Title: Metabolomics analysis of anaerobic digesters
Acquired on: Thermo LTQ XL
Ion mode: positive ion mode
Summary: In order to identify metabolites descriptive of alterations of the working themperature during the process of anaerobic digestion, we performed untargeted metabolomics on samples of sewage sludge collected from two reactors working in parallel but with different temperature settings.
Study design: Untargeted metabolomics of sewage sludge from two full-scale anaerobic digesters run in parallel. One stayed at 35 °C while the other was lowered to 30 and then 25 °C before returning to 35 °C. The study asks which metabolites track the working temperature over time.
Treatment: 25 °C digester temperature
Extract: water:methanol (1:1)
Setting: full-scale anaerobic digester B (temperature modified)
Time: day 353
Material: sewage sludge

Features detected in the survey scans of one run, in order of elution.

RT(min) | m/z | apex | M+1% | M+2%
7.65 | 144.080 | 2.9e4 | - | -
7.65 | 318.181 | 1.3e4 | - | -
7.65 | 268.099 | 9.1e3 | - | -
7.65 | 337.212 | 9.1e3 | - | -
7.65 | 328.321 | 9.0e3 | - | -
7.67 | 370.179 | 2.3e4 | - | -
7.67 | 325.072 | 1.0e4 | - | -
7.67 | 96.921 | 9.3e3 | - | -
7.68 | 246.242 | 1.0e4 | - | -
7.70 | 165.109 | 7.6e4 | - | -
7.70 | 566.461 | 1.7e4 | - | -
7.73 | 60.044 | 3.5e5 | - | -
7.73 | 164.103 | 1.1e4 | - | -
7.74 | 246.206 | 1.3e5 | 13 | -
7.74 | 379.249 | 4.3e4 | 30 | -
7.74 | 285.290 | 4.2e4 | 23 | -
7.74 | 344.254 | 3.8e4 | - | -
7.74 | 192.141 | 2.5e4 | - | -
7.74 | 279.159 | 2.0e4 | - | -
7.74 | 66.149 | 1.4e4 | - | -
7.74 | 336.192 | 1.1e4 | - | -
7.74 | 326.067 | 9.5e3 | - | -
7.74 | 194.574 | 9.0e3 | - | -
7.76 | 503.376 | 9.8e3 | - | -
7.77 | 384.358 | 3.3e4 | - | -
7.77 | 95.060 | 1.1e4 | - | -
7.77 | 329.153 | 9.3e3 | - | -
7.79 | 610.488 | 1.5e4 | - | -
7.79 | 120.966 | 1.5e4 | - | -
7.79 | 69.044 | 9.9e3 | - | -
7.80 | 389.713 | 1.9e4 | 62 | -
7.80 | 740.465 | 1.6e4 | - | -
7.82 | 114.091 | 1.5e4 | - | -
7.82 | 459.351 | 9.8e3 | - | -
7.82 | 88.112 | 9.5e3 | - | -
7.83 | 160.108 | 1.1e4 | - | -
7.86 | 338.752 | 1.8e4 | - | -
7.86 | 124.086 | 1.4e4 | - | -
7.86 | 286.106 | 1.1e4 | - | -
7.86 | 260.222 | 8.7e3 | - | -
7.88 | 287.117 | 8.2e4 | - | -
7.88 | 346.739 | 2.9e4 | 36 | -
7.88 | 401.764 | 2.3e4 | - | -
7.88 | 178.122 | 2.0e4 | - | -
7.88 | 382.767 | 1.2e4 | - | -
7.88 | 654.515 | 1.0e4 | - | -
7.88 | 232.190 | 8.4e3 | - | -
7.89 | 165.109 | 9.1e4 | - | -
7.89 | 411.727 | 2.7e4 | - | -
7.89 | 192.141 | 2.6e4 | - | -
7.89 | 265.154 | 2.2e4 | - | -
7.89 | 268.103 | 1.2e4 | - | -
7.91 | 263.142 | 3.6e4 | - | -
7.91 | 458.350 | 1.3e4 | - | -
7.92 | 401.262 | 5.8e4 | - | -
7.92 | 123.089 | 2.0e4 | - | -
7.92 | 356.352 | 1.4e4 | - | -
7.92 | 389.714 | 9.1e3 | - | -
7.94 | 287.116 | 7.3e4 | - | -
7.94 | 784.491 | 1.3e4 | - | -
7.94 | 412.229 | 1.1e4 | - | -
7.94 | 111.091 | 9.6e3 | - | -
7.95 | 368.752 | 5.8e4 | 59 | -
7.95 | 358.287 | 3.2e4 | 42 | -
7.95 | 360.765 | 2.1e4 | - | -
7.95 | 180.138 | 1.9e4 | - | -
7.95 | 453.847 | 1.6e4 | - | -
7.95 | 394.316 | 8.7e3 | - | -
7.97 | 267.171 | 1.2e4 | - | -
7.97 | 422.191 | 9.1e3 | - | -
8.00 | 387.246 | 9.5e3 | - | -
8.01 | 503.376 | 1.5e4 | - | -
8.01 | 325.073 | 1.1e4 | - | -
8.01 | 204.141 | 9.4e3 | - | -
8.01 | 655.486 | 9.0e3 | - | -
8.03 | 60.044 | 3.9e5 | - | -
8.03 | 390.765 | 8.2e4 | 46 | -
8.03 | 380.300 | 5.4e4 | 54 | -
8.03 | 120.966 | 2.3e4 | - | -
8.03 | 382.778 | 2.0e4 | - | -
8.03 | 300.289 | 1.5e4 | - | -
8.03 | 426.794 | 1.4e4 | 55 | -
8.03 | 267.134 | 1.1e4 | - | -
8.03 | 411.322 | 9.7e3 | - | -
8.04 | 109.076 | 2.0e4 | - | -
8.06 | 464.334 | 1.8e4 | - | -
8.06 | 138.091 | 1.7e4 | - | -
8.06 | 415.292 | 1.2e4 | - | -
8.06 | 232.191 | 9.3e3 | - | -
8.07 | 79.989 | 3.5e5 | - | -
8.07 | 453.343 | 1.4e5 | 53 | -
8.07 | 472.316 | 7.4e4 | 56 | -
8.07 | 423.275 | 4.9e4 | 43 | -
8.07 | 433.739 | 2.9e4 | - | -
8.07 | 483.312 | 1.4e4 | - | -
8.07 | 392.748 | 1.2e4 | - | -
8.09 | 109.076 | 2.0e4 | - | -
8.09 | 286.105 | 1.3e4 | - | -
8.09 | 491.299 | 1.2e4 | - | -
8.09 | 123.095 | 9.6e3 | - | -
